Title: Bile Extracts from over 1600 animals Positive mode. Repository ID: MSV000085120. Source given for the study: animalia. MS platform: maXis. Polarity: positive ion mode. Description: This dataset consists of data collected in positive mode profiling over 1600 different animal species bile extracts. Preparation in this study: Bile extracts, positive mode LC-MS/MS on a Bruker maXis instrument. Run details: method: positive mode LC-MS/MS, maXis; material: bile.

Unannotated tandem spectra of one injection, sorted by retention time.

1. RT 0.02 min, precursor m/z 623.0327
m_z 125.994, ab 4; m_z 245.935, ab 4; m_z 247.933, ab 4; m_z 269.937, ab 4; m_z 287.945, ab 4; m_z 289.943, ab 6; m_z 291.939, ab 4; m_z 309.951, ab 3;
m_z 311.950, ab 5; m_z 329.956, ab 3; m_z 331.953, ab 13; m_z 349.961, ab 4; m_z 351.956, ab 8; m_z 353.948, ab 4; m_z 371.966, ab 3; m_z 373.958, ab 4;
m_z 391.979, ab 4; m_z 393.968, ab 22; m_z 395.961, ab 3; m_z 413.975, ab 14; m_z 415.972, ab 14; m_z 455.984, ab 20; m_z 457.977, ab 6; m_z 475.995, ab 23;
m_z 477.990, ab 37; m_z 478.992, ab 5; m_z 494.005, ab 3; m_z 540.007, ab 100; m_z 541.006, ab 13; m_z 558.017, ab 36; m_z 623.032, ab 94

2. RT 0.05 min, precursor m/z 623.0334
m_z 204.978, ab 3; m_z 245.939, ab 3; m_z 247.938, ab 3; m_z 269.938, ab 4; m_z 287.944, ab 5; m_z 289.944, ab 9; m_z 290.924, ab 3; m_z 291.935, ab 4;
m_z 292.923, ab 3; m_z 311.952, ab 3; m_z 329.957, ab 5; m_z 331.953, ab 10; m_z 333.953, ab 5; m_z 351.958, ab 8; m_z 353.955, ab 4; m_z 393.970, ab 20;
m_z 395.962, ab 3; m_z 411.980, ab 3; m_z 413.977, ab 13; m_z 415.971, ab 13; m_z 416.967, ab 4; m_z 455.988, ab 18; m_z 457.984, ab 7; m_z 475.991, ab 21;
m_z 477.989, ab 38; m_z 478.986, ab 6; m_z 539.888, ab 3; m_z 540.006, ab 100; m_z 541.007, ab 11; m_z 558.017, ab 31; m_z 559.024, ab 5; m_z 623.033, ab 90

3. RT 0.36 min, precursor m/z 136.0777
m_z 95.069, ab 22; m_z 107.053, ab 60; m_z 108.061, ab 16; m_z 110.034, ab 100; m_z 110.072, ab 25; m_z 119.020, ab 24; m_z 119.038, ab 55; m_z 120.022, ab 21;
m_z 134.075, ab 17

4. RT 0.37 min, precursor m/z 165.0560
m_z 95.053, ab 56; m_z 96.049, ab 7; m_z 102.050, ab 12; m_z 103.030, ab 11; m_z 103.058, ab 100; m_z 104.028, ab 6; m_z 109.042, ab 5; m_z 111.062, ab 5;
m_z 118.074, ab 5; m_z 119.054, ab 30; m_z 120.083, ab 97; m_z 121.087, ab 11; m_z 123.044, ab 14; m_z 124.044, ab 6; m_z 128.046, ab 5; m_z 135.033, ab 5;
m_z 146.063, ab 5; m_z 147.051, ab 5

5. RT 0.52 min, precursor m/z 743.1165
m_z 104.045, ab 3; m_z 105.039, ab 13; m_z 105.072, ab 10; m_z 122.069, ab 13; m_z 122.100, ab 8; m_z 211.050, ab 2; m_z 281.063, ab 2; m_z 478.003, ab 2;
m_z 539.996, ab 4; m_z 558.014, ab 4; m_z 577.943, ab 3; m_z 599.090, ab 3; m_z 621.884, ab 3; m_z 622.024, ab 100; m_z 622.735, ab 3; m_z 623.036, ab 18;
m_z 623.945, ab 3

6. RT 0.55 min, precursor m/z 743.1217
m_z 105.040, ab 11; m_z 105.073, ab 19; m_z 106.029, ab 2; m_z 106.074, ab 3; m_z 122.067, ab 7; m_z 122.101, ab 11; m_z 301.871, ab 2; m_z 354.075, ab 2;
m_z 455.995, ab 2; m_z 475.991, ab 2; m_z 477.989, ab 2; m_z 539.989, ab 3; m_z 621.825, ab 2; m_z 622.023, ab 100; m_z 622.915, ab 2; m_z 622.961, ab 3;
m_z 623.036, ab 18; m_z 624.038, ab 2; m_z 624.955, ab 2; m_z 628.060, ab 2; m_z 630.009, ab 2

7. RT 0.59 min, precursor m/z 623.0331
m_z 287.946, ab 5; m_z 289.946, ab 9; m_z 291.943, ab 6; m_z 329.958, ab 6; m_z 331.956, ab 11; m_z 333.950, ab 4; m_z 349.967, ab 4; m_z 351.962, ab 10;
m_z 353.957, ab 7; m_z 373.953, ab 5; m_z 391.975, ab 5; m_z 393.971, ab 24; m_z 395.966, ab 4; m_z 413.979, ab 17; m_z 414.969, ab 4; m_z 415.971, ab 14;
m_z 416.955, ab 4; m_z 455.988, ab 25; m_z 457.987, ab 8; m_z 475.994, ab 22; m_z 477.989, ab 47; m_z 478.986, ab 4; m_z 540.004, ab 93; m_z 541.008, ab 12;
m_z 558.016, ab 30; m_z 559.022, ab 4; m_z 623.030, ab 100

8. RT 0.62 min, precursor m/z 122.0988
m_z 103.036, ab 12; m_z 103.058, ab 47; m_z 104.063, ab 4; m_z 105.074, ab 100

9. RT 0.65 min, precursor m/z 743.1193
m_z 105.040, ab 4; m_z 105.073, ab 35; m_z 106.041, ab 1; m_z 106.075, ab 4; m_z 122.064, ab 4; m_z 122.098, ab 11; m_z 123.101, ab 2; m_z 477.960, ab 2;
m_z 478.002, ab 1; m_z 539.971, ab 2; m_z 540.016, ab 3; m_z 541.006, ab 2; m_z 558.016, ab 2; m_z 621.839, ab 2; m_z 622.030, ab 100; m_z 622.921, ab 1;
m_z 623.030, ab 18; m_z 624.040, ab 2

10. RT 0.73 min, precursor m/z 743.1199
m_z 105.074, ab 19; m_z 122.069, ab 1; m_z 122.099, ab 9; m_z 477.984, ab 1; m_z 540.007, ab 4; m_z 541.016, ab 1; m_z 558.008, ab 2; m_z 622.030, ab 100;
m_z 623.030, ab 14; m_z 624.026, ab 3

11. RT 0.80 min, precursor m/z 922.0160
m_z 302.147, ab 5; m_z 677.960, ab 5; m_z 922.014, ab 100

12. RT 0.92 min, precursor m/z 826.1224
m_z 130.070, ab 2; m_z 146.059, ab 7; m_z 188.071, ab 57; m_z 189.073, ab 6; m_z 205.095, ab 16; m_z 206.094, ab 4; m_z 207.077, ab 2; m_z 368.873, ab 2;
m_z 621.894, ab 4; m_z 622.031, ab 100; m_z 622.998, ab 8; m_z 623.026, ab 11; m_z 624.027, ab 2; m_z 645.113, ab 2
